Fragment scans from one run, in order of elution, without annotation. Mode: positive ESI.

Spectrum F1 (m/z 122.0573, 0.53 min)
122.057 999
94.072 22

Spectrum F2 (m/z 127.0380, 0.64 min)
127.039 999
109.029 66
109.015 47
102.970 72
99.046 63
99.004 34
97.026 47
85.963 95
84.959 334
84.928 38
84.082 38
84.043 45

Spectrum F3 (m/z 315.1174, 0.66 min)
313.172 74
311.956 51
280.144 55
279.065 55
264.958 51
256.120 67
255.967 95
253.965 74
214.919 58
211.186 53
200.081 69
195.063 60
183.042 62
182.043 134
177.012 74
155.117 60
150.062 104
149.061 999
137.098 49
127.034 74
105.031 120
84.967 49

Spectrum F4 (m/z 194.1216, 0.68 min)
194.118 999
188.979 60
187.971 80
182.036 80
177.076 76
177.017 70
172.963 73
171.973 90
167.016 106
166.094 70
153.944 63
135.042 259
132.012 110
119.028 96
102.063 66
98.060 60
97.025 73
91.053 66
86.094 70
84.081 93

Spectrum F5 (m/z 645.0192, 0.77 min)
645.027 999
599.844 436
568.563 436
543.970 599
541.070 327
509.826 382
506.912 418
491.030 382
489.372 672
486.139 472
478.305 472
450.989 309
450.654 454
447.803 363
445.392 509
430.042 418
402.451 363
388.044 382
304.164 472
291.996 436
282.029 345
267.054 363

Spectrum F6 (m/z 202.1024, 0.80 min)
202.101 999
192.057 64
184.092 106
178.972 120
178.112 69
170.033 128
169.053 66
168.109 106
163.002 106
158.967 64
137.094 69
133.021 53
130.086 88
126.955 48
124.990 61
121.106 50
114.966 85
108.045 45
81.070 53

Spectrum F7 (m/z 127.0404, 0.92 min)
127.038 999
109.103 60
102.970 174
84.960 275

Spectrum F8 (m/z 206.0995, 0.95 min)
206.100 45
189.072 82
188.072 999
184.971 29
171.102 26
170.058 21
165.975 25
162.108 26
159.092 54
156.972 26
147.063 46
147.004 26
146.061 467
144.105 30
144.079 119
143.070 51
132.078 69
130.066 36
127.029 27
118.064 63
117.058 54

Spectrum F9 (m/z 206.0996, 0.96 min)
189.074 135
188.070 999
170.063 48
159.092 50
146.060 300
145.058 28
144.081 79
144.058 20
143.072 23
118.064 137
115.057 24

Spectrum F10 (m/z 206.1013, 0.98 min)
189.072 69
188.070 999
170.057 68
160.083 35
159.093 84
155.060 23
147.062 37
146.059 444
144.079 155
143.071 26
132.080 34
130.055 20
118.065 148
117.066 25
115.054 31

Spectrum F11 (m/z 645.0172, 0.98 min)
622.019 999
549.520 943
533.844 638
530.774 582
527.569 832
522.985 666
495.432 694
494.399 666
486.864 694
456.872 610
450.738 971
442.266 610
391.842 721
350.021 971
312.996 860
296.950 582
291.908 805
279.066 694
195.038 582
184.998 638
151.979 666
149.055 832

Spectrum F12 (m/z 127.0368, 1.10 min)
127.039 999
99.094 82
99.080 65
97.993 51
84.960 300
83.090 72
83.046 42
82.057 56

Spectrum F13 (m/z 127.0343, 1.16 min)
127.038 999
116.971 48
84.958 548
82.064 69
81.067 56
81.035 90
80.992 74

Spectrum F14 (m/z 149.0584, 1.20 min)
149.059 999
140.040 97
131.047 140
130.073 79
122.015 100
117.087 58
117.012 76
105.034 237
98.020 128
84.960 70
84.040 55

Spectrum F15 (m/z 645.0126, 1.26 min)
598.000 379
548.674 519
532.963 999
528.898 399
526.092 759
514.982 959
500.938 360
495.455 360
492.458 759
491.582 699
474.170 599
470.817 440
460.977 360
432.978 599
416.707 420
415.036 460
407.964 500
375.239 360
338.108 360
292.912 420
233.009 599
125.021 379

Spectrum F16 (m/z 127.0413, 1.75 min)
127.040 999
120.978 53
110.060 51
109.025 93
105.036 64
102.968 98
84.960 263
80.977 38

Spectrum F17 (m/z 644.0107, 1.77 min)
644.012 999
641.993 74
621.991 80
613.036 99
604.735 68
573.884 77
560.053 74
525.901 65
482.738 87
476.048 155
464.911 84
428.921 124
425.994 68
371.080 71
351.909 84
331.954 77
322.768 74
316.978 59
316.720 62
284.101 65
279.010 74
270.951 77

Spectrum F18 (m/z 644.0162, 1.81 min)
644.015 999
622.025 54
609.010 58
578.802 62
574.929 58
574.559 54
574.261 69
567.736 58
555.199 65
550.640 56
526.777 71
520.618 62
492.432 56
457.952 52
431.398 60
426.739 69
410.142 54
372.865 62
365.143 75
303.073 54
285.000 58
211.007 71

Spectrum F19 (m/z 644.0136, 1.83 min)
644.009 999
571.656 71
548.111 123
533.144 49
508.426 71
493.559 52
491.948 55
486.880 49
476.441 93
462.948 66
442.974 58
433.968 107
428.025 52
426.195 93
424.894 58
411.386 93
400.475 49
388.886 66
351.966 58
318.857 74
129.100 123
80.947 52

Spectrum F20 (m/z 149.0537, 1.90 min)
132.005 999
130.006 422
127.073 599
127.008 666
125.964 688
114.977 555
106.029 466

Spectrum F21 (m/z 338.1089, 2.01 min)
338.108 999
329.172 107
321.248 77
320.964 117
305.034 77
291.170 87
271.035 87
269.175 93
266.887 80
250.167 130
234.134 123
228.151 87
221.972 107
221.920 80
219.110 77
217.072 80
195.145 80
190.955 87
190.926 107
161.099 176
141.018 113
116.072 110

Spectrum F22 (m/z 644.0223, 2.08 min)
644.015 999
621.994 77
565.121 89
556.710 133
534.113 80
532.123 86
508.003 77
500.015 96
497.946 166
483.449 86
473.209 80
467.404 80
437.818 92
419.995 102
396.997 92
368.925 99
353.987 120
345.887 102
333.950 86
311.092 74
306.881 77
171.029 86

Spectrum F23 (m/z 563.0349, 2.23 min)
525.513 105
512.892 79
504.495 100
475.960 88
475.021 82
463.488 79
460.943 97
439.200 85
431.035 76
428.720 97
412.953 85
382.441 114
363.011 85
354.991 76
331.011 88
327.959 97
325.875 73
322.986 76
294.010 267
293.016 999
292.917 108
271.029 91

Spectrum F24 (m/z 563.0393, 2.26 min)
528.151 58
514.909 70
491.959 92
490.021 72
435.154 56
420.137 74
364.013 58
363.665 56
353.038 60
334.026 58
311.023 106
296.115 66
295.012 84
294.013 122
293.015 999
292.952 60
271.029 78
246.973 70
198.130 58
197.016 66
190.041 58
170.980 56

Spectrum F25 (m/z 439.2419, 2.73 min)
439.243 576
423.160 39
422.156 70
323.089 58
295.102 38
294.217 123
293.203 200
292.203 845
277.192 90
275.178 195
274.192 114
222.128 40
221.130 92
218.114 37
206.118 99
205.103 83
204.102 452
154.060 39
148.046 69
147.044 999
129.133 37
119.048 94

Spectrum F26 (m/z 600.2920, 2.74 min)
600.285 999
588.087 92
582.276 105
546.256 105
544.541 111
516.250 142
471.924 130
454.229 111
418.233 86
400.226 86
383.121 89
382.927 92
370.212 128
292.200 103
275.176 194
273.158 133
234.129 89
204.125 211
204.105 172
198.109 161
147.041 94
99.049 86

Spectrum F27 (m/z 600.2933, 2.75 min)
600.286 999
582.288 151
546.278 130
516.254 306
508.052 88
475.101 91
421.210 118
400.226 218
398.091 100
334.209 91
298.100 112
273.156 94
270.124 124
234.129 191
216.119 115
204.099 245
198.108 130
180.105 100
177.057 94
150.091 182
147.047 412
127.086 106

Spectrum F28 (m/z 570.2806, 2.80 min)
570.283 999
568.777 135
567.332 108
547.717 111
516.248 273
507.928 90
473.102 90
462.105 90
415.960 96
408.050 96
370.213 207
326.859 99
256.094 105
250.941 108
227.174 120
207.150 90
203.119 126
155.068 93
150.093 126
147.047 102
119.049 108
110.098 105

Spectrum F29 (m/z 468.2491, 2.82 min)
468.254 999
447.681 42
336.957 39
323.216 39
322.213 93
322.179 33
294.926 40
293.206 39
292.201 125
275.175 66
274.185 38
251.142 48
248.122 33
234.112 129
211.145 33
178.061 83
177.053 320
149.062 75
147.044 88
145.027 87
119.050 53
97.072 39

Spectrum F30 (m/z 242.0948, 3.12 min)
242.094 999
240.068 42
229.089 77
221.016 44
218.040 50
216.038 85
211.026 66
197.015 44
193.070 42
191.048 50
187.074 42
186.044 56
183.078 85
180.005 50
178.983 42
160.989 48
145.057 68
145.030 48
143.003 48
137.060 169
137.025 60
95.060 60

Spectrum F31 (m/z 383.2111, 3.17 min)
383.208 580
363.236 91
362.209 140
343.410 115
309.149 85
279.151 91
259.132 999
244.117 97
242.096 106
231.146 106
231.110 85
220.134 134
214.133 137
209.064 91
208.954 82
200.122 246
195.019 82
186.072 128
168.080 79
147.046 97
131.036 100
107.056 85

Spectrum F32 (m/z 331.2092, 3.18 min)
331.211 999
329.192 76
327.045 17
326.055 19
315.133 32
302.154 23
300.899 18
290.877 17
276.918 17
270.248 23
253.932 19
250.976 26
249.067 19
247.981 18
235.951 17
229.045 19
228.041 26
208.003 17
198.065 24
150.059 23
149.060 108
116.061 20

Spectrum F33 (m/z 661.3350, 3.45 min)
661.341 999
659.313 224
650.403 97
626.317 91
603.149 97
581.255 94
574.645 107
539.061 133
487.016 101
441.204 91
371.812 120
348.161 104
259.146 97
222.125 636
220.107 243
215.037 97
210.090 104
194.130 250
192.113 347
177.121 88
146.061 217
110.072 331

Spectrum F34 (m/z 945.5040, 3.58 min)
945.495 559
553.381 159
457.356 126
440.362 508
439.357 801
422.353 305
422.318 117
421.348 999
410.355 185
403.349 144
381.312 218
309.076 111
243.181 120
231.180 176
227.176 236
203.175 132
175.143 126
164.065 144
163.058 419
162.163 141
141.017 254
80.945 129

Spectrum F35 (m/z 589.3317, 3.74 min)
587.286 39
467.246 43
466.232 55
465.227 25
464.219 27
345.168 24
344.168 196
343.166 999
225.136 26
164.071 41

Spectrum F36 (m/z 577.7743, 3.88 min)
577.766 67
567.256 91
567.212 71
566.770 424
566.266 999
565.493 49
557.763 94
557.266 50
543.123 66
529.278 54
481.084 235
473.182 49
463.799 52
425.086 59
394.059 66
324.898 47
279.043 66
259.014 57
189.162 72
147.064 50
140.065 47
79.052 47

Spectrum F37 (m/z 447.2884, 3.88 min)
447.291 999
422.165 66
416.888 62
408.095 62
397.658 73
381.062 85
380.974 62
374.889 83
359.129 58
328.143 79
265.081 75
261.047 73
258.115 64
254.186 62
248.128 58
198.982 62
185.000 62
179.026 60
177.057 108
165.125 62
151.112 69
89.059 71

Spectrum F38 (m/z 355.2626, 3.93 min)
355.262 999
337.221 70
332.222 81
297.897 84
261.184 93
257.129 93
213.165 165
207.141 86
193.123 72
193.095 68
189.173 81
185.137 99
184.111 79
184.071 79
171.114 115
169.100 122
161.134 133
147.118 68
136.010 70
133.104 72
131.080 68
129.068 68

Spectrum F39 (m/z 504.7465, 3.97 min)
494.749 65
494.245 162
493.742 452
493.674 41
493.238 999
487.249 62
484.734 68
453.224 42
413.055 72
412.979 43
339.021 43
335.026 227
280.041 46
279.043 269
261.030 47
219.017 69
201.160 67
201.006 51
173.133 67
159.118 48
149.129 44
121.103 40

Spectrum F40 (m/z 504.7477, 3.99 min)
504.746 322
494.739 107
494.243 339
493.741 821
493.240 999
487.108 84
484.436 79
433.524 100
422.142 128
418.207 96
360.171 91
335.029 343
280.048 156
279.039 243
279.012 117
273.050 79
267.173 77
261.027 100
203.181 170
177.011 93
175.149 191
170.998 84

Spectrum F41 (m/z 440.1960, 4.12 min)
437.249 85
419.125 73
402.168 70
371.065 66
347.100 90
325.107 219
323.081 66
316.127 165
308.066 95
292.073 151
289.977 70
266.877 68
231.148 66
228.904 75
206.065 83
183.116 66
177.055 999
151.072 75
145.029 214
121.103 68
115.057 85
106.039 66

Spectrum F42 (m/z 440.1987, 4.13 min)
423.166 44
352.083 42
325.106 121
309.074 77
308.071 90
301.152 42
293.077 83
272.890 47
267.932 65
264.937 47
177.055 999
175.131 42
174.890 72
148.079 58
146.032 65
145.027 399
142.031 60
131.084 42
125.070 42
123.042 46
91.056 47
83.085 46

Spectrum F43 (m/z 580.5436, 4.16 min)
504.054 80
459.681 83
437.233 82
420.016 80
276.158 78
254.139 111
249.149 95
235.794 102
232.137 95
221.140 217
210.126 118
188.106 99
177.113 635
168.105 95
166.089 151
146.095 158
144.078 92
133.086 696
124.081 175
102.067 168
89.059 999
80.055 323

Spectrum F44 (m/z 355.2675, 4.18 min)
355.264 999
321.223 86
320.914 65
306.115 65
297.158 65
287.088 83
254.200 65
215.175 78
215.027 88
213.165 104
209.131 86
195.129 101
185.018 67
161.127 80
159.115 125
145.105 164
139.038 65
135.118 73
129.055 83
119.087 78
85.027 73
81.067 197

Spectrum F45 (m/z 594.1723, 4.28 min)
592.322 191
591.837 385
591.324 860
591.179 188
481.251 188
438.710 185
343.165 999
251.065 210
243.153 278
233.791 290
221.132 284
210.115 250
207.051 210
177.111 817
166.091 382
146.095 438
144.078 376
133.087 919
131.067 228
124.079 259
102.069 185
89.059 876

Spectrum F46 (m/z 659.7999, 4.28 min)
599.118 114
582.812 130
571.901 136
507.033 123
393.023 111
364.147 107
307.189 126
265.164 310
221.135 256
199.121 123
190.123 107
177.112 389
177.053 174
146.089 180
134.087 149
133.085 999
124.081 313
115.069 158
111.069 120
102.068 193
89.058 749
87.046 247

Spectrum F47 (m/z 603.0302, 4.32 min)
265.145 116
254.144 119
243.150 122
221.138 287
210.117 185
199.126 225
190.119 97
177.110 545
175.095 117
168.109 206
166.083 91
155.096 398
146.092 282
144.078 147
133.084 999
124.080 468
117.089 93
102.066 402
90.063 90
89.059 852
87.042 266
80.055 516

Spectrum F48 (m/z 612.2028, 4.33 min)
309.189 72
265.167 96
265.134 70
263.141 56
221.139 289
210.110 73
199.125 283
188.103 72
177.112 619
168.106 223
166.088 87
155.098 196
146.093 428
144.076 91
133.085 999
131.070 85
124.081 302
117.089 119
102.067 324
89.059 988
87.043 256
80.054 240

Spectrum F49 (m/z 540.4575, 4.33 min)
437.230 128
243.151 87
221.135 188
219.111 119
199.128 146
193.112 288
190.120 107
188.100 126
178.116 94
177.111 501
175.093 100
168.108 103
166.092 203
155.099 421
146.091 336
137.068 164
133.084 779
124.081 366
102.067 124
89.058 999
87.043 222
80.054 332

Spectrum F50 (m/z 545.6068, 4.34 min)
324.180 101
243.146 128
232.131 101
221.135 138
219.114 107
207.053 136
199.127 166
196.086 112
190.127 177
188.102 165
177.112 425
166.089 191
155.102 107
146.093 350
144.074 180
134.088 103
133.084 999
124.081 247
102.067 236
89.058 612
87.043 191
80.054 227

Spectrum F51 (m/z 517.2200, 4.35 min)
515.374 119
470.452 71
461.054 73
452.876 64
437.267 98
436.003 62
402.217 62
394.042 64
372.199 73
345.910 64
343.175 64
306.047 64
273.144 59
265.163 62
256.940 73
207.784 71
177.112 55
145.982 89
142.938 999
142.912 87
126.085 87
85.031 64

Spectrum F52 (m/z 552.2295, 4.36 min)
552.230 89
530.215 422
529.211 999
512.202 172
511.204 442
494.197 108
493.184 153
432.246 120
431.244 310
414.244 190
413.236 624
395.227 187
269.104 102
177.112 188
155.098 201
146.095 151
133.087 379
124.080 280
124.061 102
102.068 335
89.058 341
80.054 134

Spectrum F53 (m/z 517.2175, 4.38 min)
517.215 586
508.708 77
445.267 72
335.749 85
313.153 75
311.938 83
258.865 80
227.041 75
210.113 77
178.114 75
168.107 93
164.099 103
142.938 999
142.894 90
131.073 80
128.986 77
124.080 75
113.057 72
91.077 67
89.057 129
81.074 72
80.053 83

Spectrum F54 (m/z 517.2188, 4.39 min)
517.216 465
505.404 77
484.090 90
460.850 70
460.668 66
416.231 64
399.114 61
366.329 75
357.278 61
335.153 86
285.015 61
265.104 61
202.011 79
177.101 88
166.087 70
160.945 154
154.017 59
142.937 999
134.090 66
133.084 288
124.079 72
115.077 66

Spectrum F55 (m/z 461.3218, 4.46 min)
461.321 999
459.298 75
459.167 75
450.906 80
427.032 75
396.184 100
385.471 75
362.934 89
349.189 141
336.139 75
326.058 83
317.102 77
309.192 100
299.166 69
291.159 80
270.088 77
224.038 94
222.121 105
210.085 94
198.056 100
132.084 86
81.070 89

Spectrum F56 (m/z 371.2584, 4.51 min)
371.255 999
356.268 151
355.263 722
354.254 142
353.247 267
261.179 106
254.203 130
247.171 113
245.149 61
239.180 87
195.137 61
185.132 54
183.114 54
169.099 66
159.117 199
157.099 66
147.117 97
145.102 111
133.101 98
129.071 57
123.081 57
119.087 123

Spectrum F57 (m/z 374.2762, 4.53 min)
374.275 97
357.268 43
356.266 256
355.262 999
337.252 66
319.241 28
273.183 39
255.208 29
254.202 56
247.168 31
245.153 87
239.178 102
227.178 52
213.162 70
199.148 38
185.132 45
183.116 36
171.116 37
159.116 69
147.116 31
145.101 63
119.086 32

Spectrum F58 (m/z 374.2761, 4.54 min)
374.277 91
357.269 33
356.265 277
355.262 999
337.253 55
319.242 30
273.184 41
255.208 28
254.202 48
245.153 67
239.180 100
227.179 52
213.163 63
199.147 67
197.132 30
171.117 28
159.116 60
157.100 29
147.115 31
145.101 68
133.100 33
119.085 30

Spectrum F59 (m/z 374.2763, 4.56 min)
374.277 90
357.269 32
356.266 259
355.263 999
337.252 62
273.186 31
254.201 62
245.153 66
239.179 90
227.180 45
227.143 29
213.163 54
199.147 60
185.132 46
183.116 26
171.116 26
159.115 40
147.117 25
145.100 60
133.101 37
131.086 32
119.085 33

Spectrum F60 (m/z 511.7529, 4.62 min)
511.750 94
501.754 43
501.249 165
501.180 32
500.746 439
500.244 999
491.746 41
491.241 106
482.083 50
481.083 140
425.096 52
383.088 36
335.021 69
293.017 36
279.040 87
261.027 53
189.007 38
161.130 31
147.114 28
143.000 30
139.116 29
85.027 33

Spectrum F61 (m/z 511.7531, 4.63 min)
511.746 68
502.239 72
501.254 170
500.746 488
500.243 999
491.734 69
491.221 57
482.093 62
481.090 131
426.098 47
425.121 48
425.090 51
279.036 97
233.189 59
219.015 102
189.007 49
175.142 45
139.111 55
133.106 51
121.101 49
95.081 58
85.030 84

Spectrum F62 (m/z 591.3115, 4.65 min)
591.316 243
589.291 80
468.245 179
466.233 113
465.237 56
431.251 89
345.180 117
344.172 453
343.164 572
333.175 54
325.155 71
304.177 174
303.169 537
301.153 128
229.942 57
195.092 64
181.102 92
180.102 999
179.065 72
164.068 130
139.091 53
124.077 90

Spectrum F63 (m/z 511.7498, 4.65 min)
501.243 107
500.745 999
500.251 845
494.181 83
491.929 102
482.083 183
481.077 347
465.253 117
431.280 83
425.097 123
375.243 81
335.030 104
281.239 89
279.045 104
260.115 104
244.015 83
237.019 78
192.043 83
189.005 86
185.011 117
149.122 78
102.068 107

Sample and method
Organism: Homo sapiens
Instrument: impact
Sample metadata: clinical group: healthy; time: day 18; extract: ethanol-water (9:1); material: feces; method: C18 reverse phase, ESI positive, Maxis Impact HD
Title: Malawi Legume Study
